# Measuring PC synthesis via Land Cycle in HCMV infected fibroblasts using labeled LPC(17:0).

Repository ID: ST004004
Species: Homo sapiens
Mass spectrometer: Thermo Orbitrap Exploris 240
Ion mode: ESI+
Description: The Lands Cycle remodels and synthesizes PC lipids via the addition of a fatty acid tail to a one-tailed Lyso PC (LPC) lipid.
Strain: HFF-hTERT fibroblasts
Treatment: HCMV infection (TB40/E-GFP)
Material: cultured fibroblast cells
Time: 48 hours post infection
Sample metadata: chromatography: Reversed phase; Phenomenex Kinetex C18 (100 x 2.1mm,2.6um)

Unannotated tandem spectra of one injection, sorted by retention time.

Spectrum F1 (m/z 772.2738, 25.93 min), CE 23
strong (>30%): 80.948 107.967 182.789 560.218 221.857 182.907 122.943 240.728 167.866

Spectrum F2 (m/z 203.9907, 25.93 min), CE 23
strong (>30%): 203.990
medium (5-30%): 53.006 86.895 152.135

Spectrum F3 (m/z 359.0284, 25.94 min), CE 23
strong (>30%): 88.979 83.055 67.055 248.001 127.858 271.708 117.153

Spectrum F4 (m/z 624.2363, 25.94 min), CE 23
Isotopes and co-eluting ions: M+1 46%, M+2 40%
strong (>30%): 295.104 74.975 282.206 242.154 367.429 233.040

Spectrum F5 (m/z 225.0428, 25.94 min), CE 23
strong (>30%): 225.043 102.028 61.011 124.981 52.016

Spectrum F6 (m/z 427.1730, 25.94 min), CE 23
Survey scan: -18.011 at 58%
strong (>30%): 427.173
medium (5-30%): 390.834 349.891 135.059 123.919

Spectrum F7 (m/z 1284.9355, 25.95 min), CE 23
strong (>30%): 1022.666 549.177 614.681 583.125 815.296 482.789

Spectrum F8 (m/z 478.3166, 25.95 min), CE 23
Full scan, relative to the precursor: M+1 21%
strong (>30%): 206.230 132.018 159.192 203.071 383.384 449.837

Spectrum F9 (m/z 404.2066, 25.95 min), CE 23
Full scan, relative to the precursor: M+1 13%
strong (>30%): 280.082 294.113 206.988 373.668 293.881 114.887

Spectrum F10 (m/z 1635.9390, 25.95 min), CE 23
strong (>30%): 695.995 814.262 160.127

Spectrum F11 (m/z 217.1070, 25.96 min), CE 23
strong (>30%): 217.107
medium (5-30%): 155.070 86.000 193.233 187.040 48.953 87.925

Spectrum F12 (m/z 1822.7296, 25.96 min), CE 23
strong (>30%): 231.203 1181.999 296.960 152.224 647.673 1461.563 1719.534 168.139 1103.888 167.646 165.463 179.852
